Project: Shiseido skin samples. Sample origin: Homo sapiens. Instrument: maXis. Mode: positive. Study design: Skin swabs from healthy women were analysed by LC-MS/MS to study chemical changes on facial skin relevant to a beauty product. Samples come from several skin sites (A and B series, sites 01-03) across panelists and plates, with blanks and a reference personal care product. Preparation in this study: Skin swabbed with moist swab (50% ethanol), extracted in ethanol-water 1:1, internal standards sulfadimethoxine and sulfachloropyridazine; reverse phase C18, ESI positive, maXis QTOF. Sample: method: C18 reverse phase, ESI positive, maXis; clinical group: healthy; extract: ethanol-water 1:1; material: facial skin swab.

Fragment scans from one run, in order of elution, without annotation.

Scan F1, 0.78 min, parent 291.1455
132.0638 22
157.0840 714
157.1262 24
158.0864 72
160.0630 48
192.9109 19
203.9781 21
208.8887 35
212.9196 29
214.9194 35
222.9264 24
226.8963 20
251.9074 27
251.9269 31
257.8852 24
260.9129 22
266.8983 26
270.8578 24
273.1602 18
284.9272 23
289.1070 22
291.1431 1000

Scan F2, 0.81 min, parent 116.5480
87.0279 183
99.0429 152
100.0231 93
114.0443 1000
115.0096 258

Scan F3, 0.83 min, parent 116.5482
104.0297 226
105.0410 1000
114.0445 624

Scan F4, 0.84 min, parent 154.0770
87.0283 47
96.0333 115
97.9963 38
105.0345 41
106.9919 44
112.9943 44
113.0591 57
114.0470 43
122.0100 34
124.9999 44
133.0175 105
133.9792 57
134.0627 191
134.9851 54
135.0245 50
137.1102 11
142.9868 75
154.0770 1000

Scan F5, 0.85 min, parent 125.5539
84.9606 1000
87.0280 36
88.9519 138
97.0073 63
98.0000 157
98.9931 106
106.0414 223
106.9631 169
107.9743 88
118.0067 130

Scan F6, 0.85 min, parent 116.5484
87.0287 284
89.0252 194
105.0394 917
114.0447 1000
115.0083 520

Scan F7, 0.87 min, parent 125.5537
78.9971 185
84.9639 384
89.9631 194
90.0171 152
97.0105 490
99.0045 230
102.9707 93
103.8736 75
105.0373 285
106.9946 159
107.0850 196
107.9693 60
114.0447 1000
117.0395 371
120.9799 362

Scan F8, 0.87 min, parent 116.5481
96.0365 127
97.0356 49
97.9876 91
99.0437 72
104.9339 109
105.0385 542
114.0452 1000
114.0683 46

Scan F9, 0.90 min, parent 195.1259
89.0618 177
96.9920 24
107.0710 78
133.0867 200
134.0900 88
135.0350 52
139.0373 112
140.9561 42
151.0948 64
152.9472 33
163.9574 49
166.9870 45
175.9729 74
176.9787 476
177.0728 16
177.1121 46
177.9809 93
184.9631 66
195.1233 1000

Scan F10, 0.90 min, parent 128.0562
87.0280 152
95.0311 173
96.0164 155
96.0345 194
105.0399 1000
109.0498 121
114.0452 649
115.0055 107
117.0117 132
123.0468 178

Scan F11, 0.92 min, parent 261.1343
102.0524 7
157.0840 56
171.0386 25
191.0598 51
202.9358 16
207.0590 41
209.0732 87
211.9520 24
212.0154 35
217.1008 30
219.0583 56
220.0544 34
225.9350 9
237.0667 208
238.0591 19
238.1841 9
239.9339 36
242.2442 33
242.9424 10
243.1346 28
252.9340 23
261.1306 1000

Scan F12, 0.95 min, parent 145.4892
84.9583 274
96.0326 266
100.1113 209
106.9650 718
115.0075 201
115.9678 499
116.0537 41
124.9797 263
125.0208 60
126.9952 285
128.0269 163
133.9827 1000
142.9859 320

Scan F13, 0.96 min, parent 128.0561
78.0196 577
92.9525 386
96.0338 484
105.0384 789
114.0447 935
115.0074 1000
117.0580 244
119.8971 102

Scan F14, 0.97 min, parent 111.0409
89.4686 91
90.5272 142
91.5463 55
99.5334 1000
106.0324 126

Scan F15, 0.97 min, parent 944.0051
312.9632 547
403.9145 1000
507.8266 651
526.8976 755
583.8876 387
631.6678 793
684.7037 755
719.6801 952
730.8413 717
744.0352 802
747.8448 764
767.7411 755
798.2542 623
819.9820 943
853.7573 340
860.7999 868
922.6614 311

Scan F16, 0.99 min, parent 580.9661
314.8514 556
320.9251 409
332.8693 448
336.9543 409
356.8088 461
361.8673 422
374.3689 552
392.8343 595
410.8457 539
417.9296 469
428.8569 700
430.8810 517
446.8606 604
447.8578 456
464.8736 448
483.8878 452
484.9708 1000
485.9851 565
518.4348 474
520.0941 522
562.9397 439
563.9588 591

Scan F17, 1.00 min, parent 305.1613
119.0349 601
174.0641 515
175.0660 464
191.1023 246
193.0562 290
204.9075 500
205.0111 304
210.0680 94
213.9254 384
233.0677 312
240.9304 1000
241.9417 493
248.9476 391
253.9123 449
275.1558 427
275.9009 333
287.0413 442
288.9739 406
289.1361 688
294.9594 587
296.9239 652
303.1096 159

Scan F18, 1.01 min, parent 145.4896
92.9477 199
99.0499 244
101.0620 334
106.9625 316
115.9695 393
117.0628 297
124.9760 300
128.9738 170
133.9819 374
134.0362 45
142.9833 1000

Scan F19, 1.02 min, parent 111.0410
88.0239 1000
89.0273 344
97.0284 801
99.0108 480
101.0255 113

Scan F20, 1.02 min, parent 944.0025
729.3113 67
777.7132 83
805.1454 99
816.5151 185
818.1479 112
834.6921 103
840.6764 79
848.9437 189
912.5789 18
933.7287 124
942.0076 57
943.9963 1000

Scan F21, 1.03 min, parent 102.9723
84.9613 1000
88.0242 425
97.0327 384
100.0318 24

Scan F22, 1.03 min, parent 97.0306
97.0080 1000

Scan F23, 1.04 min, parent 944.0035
593.1709 32
618.2534 14
702.8629 15
738.6715 79
744.8662 72
759.4321 57
764.7016 59
818.7637 86
826.7509 54
827.9949 21
828.9006 19
830.7142 27
896.6459 85
901.9994 49
943.9911 1000

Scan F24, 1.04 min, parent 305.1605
150.9473 769
172.9897 504
209.0687 825
212.9188 98
213.9140 413
219.0372 650
241.1177 420
242.9268 1000
248.9640 392
251.9449 189
258.9063 874
264.9198 469
265.0010 489
275.1605 161
280.9240 133
287.9288 608
288.9374 259
290.0791 476
303.1378 580
303.1863 343

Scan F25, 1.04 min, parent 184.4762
115.9670 1000
117.0392 544
120.9829 350
124.9485 342
130.9641 287
133.9808 300
141.9647 287
143.9957 72
159.9726 413
162.0050 418
166.9889 873
172.9700 380
174.9876 350
175.0287 447
177.1323 295

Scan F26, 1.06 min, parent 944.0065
332.8483 585
436.9522 702
557.0986 1000
561.9086 787
650.9559 457
664.9808 702
710.6514 596
719.6898 702
723.6971 989
738.7370 893
781.6529 968
789.1404 798
823.6829 798
918.2941 213

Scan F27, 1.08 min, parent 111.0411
79.0183 1000
88.0294 213
91.0273 199
97.0286 288
99.8605 49

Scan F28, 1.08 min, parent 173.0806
97.9908 54
99.0037 98
102.9741 142
115.9668 170
130.0368 95
138.9685 89
150.0084 77
150.9813 77
153.0468 90
154.0573 101
154.0800 131
156.9767 145
173.0784 1000

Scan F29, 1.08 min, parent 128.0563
90.9413 594
99.0785 100
105.0389 682
114.0432 1000
115.0088 529
118.0779 494
123.0520 670
123.9360 71
126.0545 482

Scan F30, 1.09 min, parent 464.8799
254.8329 234
264.8425 185
297.8011 185
310.9100 168
335.8201 189
348.2986 171
350.8744 194
352.8703 164
358.8020 187
369.8843 234
371.8270 158
386.8120 177
393.8290 326
410.8433 478
418.8627 227
428.8491 467
430.8548 322
437.8639 181
439.9066 236
446.8621 518
457.8617 177
464.8765 1000

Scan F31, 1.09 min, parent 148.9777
84.9598 1000
89.9397 306
96.0309 318
112.9815 282
117.0493 318
117.0895 288
124.9737 285
130.0064 532
132.0024 273
138.9953 323

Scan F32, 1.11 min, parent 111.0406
79.0199 188
88.0239 1000
88.0395 214
97.0285 326
99.0133 293
100.0310 238

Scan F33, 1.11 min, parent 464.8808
260.9139 406
265.8812 460
296.8562 321
300.8931 273
326.9441 406
327.8869 314
334.8616 625
368.8889 746
369.8622 403
370.8881 340
375.2292 324
389.3725 371
392.8329 860
406.8435 333
410.8361 803
428.8599 1000
429.8364 387
430.8517 292
443.8452 311
446.8634 997
447.8653 622
454.1652 441

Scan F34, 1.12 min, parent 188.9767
84.9576 74
113.0344 194
114.0464 139
134.9392 176
134.9563 134
143.9984 655
144.9943 194
146.0602 366
148.9718 289
152.9517 623
162.0072 1000
166.0030 245
168.9956 231
170.9633 694
172.9548 153
173.1131 144
188.9731 701

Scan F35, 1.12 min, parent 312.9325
125.0948 192
148.0898 41
167.1080 200
179.0676 151
227.0760 126
255.0467 198
258.8968 486
275.9030 147
276.9116 797
282.8977 145
287.9191 101
293.1158 192
293.1610 101
294.9171 1000
295.2932 205
296.9137 157
306.9460 180
312.9282 961

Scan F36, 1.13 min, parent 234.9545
133.0365 75
151.0267 68
169.0654 106
171.0323 73
173.0494 56
173.9294 74
174.0397 64
181.0358 76
189.0471 69
191.0576 176
198.9062 80
198.9321 219
205.0186 61
207.0625 106
209.0689 71
216.9393 218
217.9260 59
217.9464 61
218.0310 58
219.0534 124
225.0603 59
234.9532 1000

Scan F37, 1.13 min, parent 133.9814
86.1215 52
96.9958 198
97.9912 286
103.8723 52
115.9695 289
117.0933 211
124.9766 419
126.1093 141
133.9788 1000

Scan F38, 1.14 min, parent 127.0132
84.9637 704
89.9636 514
99.0044 728
102.9701 226
105.0225 444
105.0383 331
110.0076 455
114.0434 1000
117.0188 401
118.0081 377

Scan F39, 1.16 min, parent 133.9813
97.9566 324
115.9678 809
116.0038 214
116.9026 49
117.0940 187
124.9729 226
125.9738 295
125.9944 270
133.9793 1000

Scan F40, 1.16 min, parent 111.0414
79.0205 683
88.0224 1000
88.0798 37
97.8667 51

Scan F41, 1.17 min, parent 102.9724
79.0188 185
84.9606 1000
85.9636 135
88.0246 148
102.9702 426

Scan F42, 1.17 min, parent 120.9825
84.9606 1000
85.9646 31
88.0241 48
102.0183 34
102.9703 399
103.9770 27
120.9802 270

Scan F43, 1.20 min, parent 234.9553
155.9236 73
173.0425 76
180.9164 77
182.9363 80
189.0424 149
191.0622 55
198.9252 126
198.9521 43
200.9402 64
207.0253 65
207.0535 58
209.0678 132
216.9435 365
218.9389 65
219.0269 80
219.0587 163
225.0769 92
228.9599 68
234.9525 1000

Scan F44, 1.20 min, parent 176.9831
97.9688 160
106.9902 353
121.0287 146
124.9985 164
131.9772 175
141.9485 211
142.9842 236
143.0116 216
147.9862 184
152.9353 137
153.9552 45
158.0038 463
158.9699 299
167.0790 155
174.9834 67
176.9823 1000

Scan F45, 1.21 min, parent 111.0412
79.0191 649
88.0232 1000
97.0317 401

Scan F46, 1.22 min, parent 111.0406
87.0060 229
88.0234 945
97.0323 176
100.0329 1000
108.0220 250

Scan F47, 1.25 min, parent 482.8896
117.0921 247
157.0804 244
232.9408 227
271.9218 252
292.8997 373
310.9134 307
314.8519 244
332.8554 254
354.9101 267
364.8815 333
374.8211 413
393.8327 317
400.8249 239
404.9132 239
410.8332 325
428.8563 562
430.0041 272
446.8746 400
457.2824 242
463.2960 247
464.8712 1000
482.8958 325

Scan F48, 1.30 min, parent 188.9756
113.9632 102
119.0365 182
134.9414 147
142.0602 37
143.9949 93
146.0620 317
146.9214 32
147.9954 171
152.9527 95
154.9410 152
162.0101 230
165.0045 236
166.0133 228
170.9619 356
173.9604 210
188.9761 1000

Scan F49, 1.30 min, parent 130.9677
86.0956 757
113.0755 1000

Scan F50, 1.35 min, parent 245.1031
91.0522 340
106.0361 537
134.9465 414
147.0214 401
163.9044 710
181.0348 414
182.9344 753
186.9444 352
196.9002 846
200.9456 463
211.9361 772
216.9684 1000
218.9721 451

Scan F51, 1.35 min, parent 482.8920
211.0642 159
265.8906 214
272.9006 202
350.8858 295
356.8112 208
368.8883 327
369.8830 248
387.2596 183
388.8950 178
392.8372 408
393.8377 473
396.8550 157
407.8904 253
408.8202 204
410.8547 206
411.8514 278
426.9264 170
427.8118 176
446.8590 754
447.8597 259
464.8773 1000
465.8195 244

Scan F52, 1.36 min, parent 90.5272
79.0163 478
88.0247 1000
89.0224 458

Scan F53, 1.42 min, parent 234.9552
119.0064 117
144.9584 93
163.0284 61
164.9240 34
166.9341 72
183.0717 92
183.9294 94
184.9445 83
189.0432 116
198.9310 101
207.0699 53
216.9404 111
217.0729 70
217.9413 159
218.9215 47
219.0540 115
219.1349 68
219.9660 45
225.9720 79
232.1147 39
233.1600 103
234.9527 1000

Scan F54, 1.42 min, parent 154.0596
101.0252 102
119.9609 82
124.9722 174
125.0024 157
125.0390 27
131.9734 93
132.0436 116
133.0188 65
133.9848 132
141.0543 140
145.0492 87
145.0775 128
154.0576 1000

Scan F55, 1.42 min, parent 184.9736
84.9623 105
96.9948 71
124.9739 345
125.9956 128
130.9708 128
133.9801 490
139.9080 34
142.9885 205
143.9990 41
149.9736 90
152.9500 150
154.9577 310
160.9743 179
161.9674 153
162.0069 117
163.0068 114
164.9804 157
166.9606 286
170.9654 102
172.9575 171
174.9884 193
184.9713 1000

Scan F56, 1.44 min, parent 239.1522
89.0601 107
133.0873 1000
151.0278 112
151.0949 147
164.9185 95
173.9192 87
174.0591 77
177.1005 82
177.1147 85
177.9005 46
192.0646 72
195.1222 86
201.9401 102
209.9502 198
220.0815 102
221.1360 56
221.1572 89
221.9238 161
223.1317 82
230.9419 88
235.0226 88
239.1503 747

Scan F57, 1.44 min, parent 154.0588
97.9572 104
106.9904 89
113.0364 97
122.0322 76
125.0035 115
132.0400 82
133.9823 124
134.9859 88
135.0178 53
141.0526 87
142.9868 160
145.0766 74
154.0569 1000

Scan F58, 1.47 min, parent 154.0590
106.9917 123
110.0297 109
119.0392 280
123.0400 146
125.0040 160
141.0527 206
142.0480 109
154.0552 1000

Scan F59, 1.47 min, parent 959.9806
157.0810 1000
229.9196 596
480.4841 787
525.8334 681
609.7006 713
743.6831 160
767.7958 734
788.9314 447
794.6256 245
826.6464 989
844.6955 202
894.6106 851
924.1369 277
934.6301 574
957.9868 713

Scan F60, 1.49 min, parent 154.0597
100.9318 133
101.0269 345
106.9923 420
114.0467 246
125.0203 191
125.9755 330
128.0409 551
132.0438 942
134.9858 116
154.0574 1000
